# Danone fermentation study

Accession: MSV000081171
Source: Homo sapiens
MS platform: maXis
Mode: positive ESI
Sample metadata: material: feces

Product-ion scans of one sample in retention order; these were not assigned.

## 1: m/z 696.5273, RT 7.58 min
89.0611 244
133.0906 145
242.1355 164
248.2577 150
265.1545 206
309.2783 999
310.2782 356
657.4548 169
679.4940 160
693.3848 197
693.4377 235
693.4865 258
694.4492 249
696.5299 835

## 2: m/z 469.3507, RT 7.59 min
81.0690 115
90.0561 68
160.1301 70
165.1602 70
189.1628 134
191.1866 70
193.1781 66
273.2558 70
425.3441 192
453.3332 198
466.3806 95
466.5365 999
467.5390 393
469.3499 274

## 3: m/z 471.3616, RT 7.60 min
81.0708 158
109.1019 118
123.1191 120
142.9511 66
187.0412 64
321.7214 69
363.1585 71
424.3381 61
425.3352 95
437.3418 61
453.3433 217
468.5397 128
469.3311 87
471.3655 999

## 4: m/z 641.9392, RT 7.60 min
81.0293 71
115.0777 62
117.0925 225
175.1320 185
215.1423 62
325.2051 113
337.1052 120
487.3230 62
546.3729 86
630.9406 74
638.9501 66
639.4534 125
639.9620 62
641.9400 999

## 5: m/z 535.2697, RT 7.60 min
295.1394 65
337.1069 109
433.2109 81
435.2474 130
436.1176 65
447.2165 65
461.2353 79
493.3357 105
494.3246 67
508.2826 91
520.2462 95
532.3660 83
533.3809 101
535.2731 999

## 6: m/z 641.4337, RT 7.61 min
117.0885 102
186.1231 90
215.1450 81
233.1752 39
244.1675 44
255.1553 27
325.1991 57
337.1027 38
625.4585 31
630.9489 36
638.9525 64
639.4215 54
639.4666 51
641.4335 999

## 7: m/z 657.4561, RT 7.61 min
123.0829 67
176.1430 72
189.1203 84
227.1122 90
276.1595 67
311.2892 65
337.1042 103
339.1122 88
349.2341 78
449.2590 72
649.4312 69
654.4926 72
655.4148 149
657.4583 999

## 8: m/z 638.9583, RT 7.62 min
117.0899 779
186.1264 588
215.1424 999
233.1756 367
244.1796 272
255.1683 338
302.2075 470
302.7172 301
447.3382 330
619.4849 301
635.4901 367
636.4540 500
637.3781 338
637.4214 279

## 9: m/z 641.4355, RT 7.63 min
99.0768 28
117.0892 55
186.1287 31
215.1460 29
244.1675 85
273.1863 52
302.2105 49
325.1987 32
421.2900 27
638.4310 24
638.9565 93
639.4467 91
639.9241 34
641.4326 999

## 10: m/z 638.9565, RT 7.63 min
117.0916 999
175.1150 283
186.1299 320
187.1066 276
300.2329 313
337.0985 380
359.2046 477
360.2692 343
365.1383 320
619.4000 365
635.4727 365
636.4756 298
637.4450 306
638.9539 649

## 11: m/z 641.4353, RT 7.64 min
101.0735 36
117.0930 72
215.1445 38
233.1712 39
244.1674 120
273.1894 55
291.2157 35
325.2009 32
337.1117 72
447.2920 55
545.3304 33
630.4465 32
639.4497 112
641.4352 999

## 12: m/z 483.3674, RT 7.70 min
97.1041 58
99.1192 46
123.0792 40
125.0941 139
189.1133 81
194.1100 44
201.1146 43
227.1303 64
467.3774 54
480.5460 117
481.2851 56
481.3547 221
481.5431 82
483.3690 999

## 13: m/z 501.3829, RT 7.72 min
125.0940 168
171.1040 81
189.1136 231
227.1280 988
245.1396 681
246.1403 67
313.2733 716
314.2755 173
481.3388 76
483.3672 999
484.3683 615
485.3676 142
499.2956 85
499.3997 67

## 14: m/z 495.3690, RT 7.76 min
85.0986 50
121.1037 56
123.0993 54
133.0782 97
188.1159 71
202.1291 45
227.1803 43
333.2762 43
365.1558 60
399.3873 43
457.9867 43
477.3695 56
493.3319 60
495.3659 999

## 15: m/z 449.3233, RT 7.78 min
85.1059 49
95.0839 49
149.1303 45
151.1137 49
175.1125 47
250.1503 44
288.2209 59
301.2322 47
306.8734 45
337.2716 66
348.1641 44
447.2878 63
447.3466 73
449.3208 999

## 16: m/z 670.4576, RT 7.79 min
117.0905 101
164.9285 32
175.1316 84
186.1242 53
215.1425 30
233.1716 69
244.1671 39
283.2627 53
427.3471 28
506.3211 31
667.4532 173
667.9763 141
668.4789 133
670.4581 999

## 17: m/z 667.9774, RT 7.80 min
105.9878 226
117.0906 999
175.1330 256
186.1226 308
233.1828 349
291.2046 238
302.7023 285
347.3029 604
365.1483 250
659.4593 482
664.4560 418
665.4407 331
665.5165 256
667.9782 470

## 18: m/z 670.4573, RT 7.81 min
117.0870 123
175.1336 42
186.1260 50
215.1401 77
233.1751 37
244.1638 59
273.1844 100
291.2280 45
325.2006 34
659.9743 41
667.5165 78
667.9839 132
668.4763 163
670.4565 999

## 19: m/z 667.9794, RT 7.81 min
117.0912 753
155.0627 204
175.1307 276
186.1243 302
215.1395 280
233.1855 208
273.1803 204
313.2060 225
325.1971 238
533.3787 208
659.4545 276
665.4755 221
665.5115 353
667.9780 999

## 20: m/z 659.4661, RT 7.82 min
81.0299 248
99.0827 279
117.0912 999
157.1245 192
175.1317 698
176.1358 310
186.1234 434
215.1440 372
233.1767 326
291.2130 171
302.2093 217
389.2515 192
621.4164 264
656.5304 450

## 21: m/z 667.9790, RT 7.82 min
99.0767 560
117.0913 708
175.1310 489
233.1714 340
273.1833 329
302.2070 269
331.2255 258
659.4659 258
660.9877 285
664.4506 373
665.4284 346
665.4763 406
666.4642 384
667.9792 999

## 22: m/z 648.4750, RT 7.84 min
117.0911 220
118.0898 39
175.1322 121
204.1543 109
233.1746 78
337.1047 999
338.1061 114
349.2589 48
646.4575 40

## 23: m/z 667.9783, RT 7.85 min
117.0924 649
175.1326 232
186.1245 397
215.1464 551
244.1731 232
273.1874 932
313.2025 366
447.2993 309
656.9610 242
659.4589 324
660.9666 252
665.4167 999
665.4788 386
667.9800 669

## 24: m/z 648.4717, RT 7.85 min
99.0803 35
108.0870 46
115.0770 39
117.0908 237
137.1087 53
157.1197 55
175.1338 132
233.1693 97
262.1908 38
291.2167 50
320.7531 36
337.1046 999
338.1160 52
367.2686 32

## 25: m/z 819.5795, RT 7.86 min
284.8296 100
337.1090 137
459.3389 85
481.2432 109
501.3271 75
566.5542 66
629.4430 58
701.4807 58
815.5623 122
815.6304 71
816.6320 70
817.5364 94
817.5971 124
819.5848 999

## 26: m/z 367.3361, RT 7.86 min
81.0711 63
95.0840 59
107.0854 35
109.1045 50
131.0851 41
133.1023 98
145.1030 113
147.1164 86
159.1174 84
175.1533 36
255.2071 45
273.2540 47
365.1355 999
367.3386 680

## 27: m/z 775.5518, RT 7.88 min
217.1234 107
283.1587 66
291.1943 88
297.1312 74
323.1499 86
337.1030 95
338.1052 74
379.2312 68
449.3532 101
603.4357 84
772.4947 127
773.3898 222
773.5431 72
775.5567 999

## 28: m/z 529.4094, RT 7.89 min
97.0696 37
163.1495 33
177.1682 35
180.0721 32
231.1644 32
271.1476 33
413.3410 40
414.3441 40
414.3727 56
467.3682 48
509.3990 60
526.4168 50
527.3799 63
529.4088 999

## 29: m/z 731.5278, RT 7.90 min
84.0463 52
119.0846 56
184.0771 101
226.1231 59
337.0957 55
365.1393 73
591.3834 78
728.4686 106
728.5452 94
728.6079 72
729.3820 91
729.4899 190
729.7964 58
731.5322 999

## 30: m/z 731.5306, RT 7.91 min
87.0448 118
99.0786 91
117.0970 88
131.0806 94
145.1013 97
184.0643 115
186.1246 97
415.8078 97
485.3403 94
641.4195 115
728.5814 135
729.4719 188
729.5173 100
731.5236 999
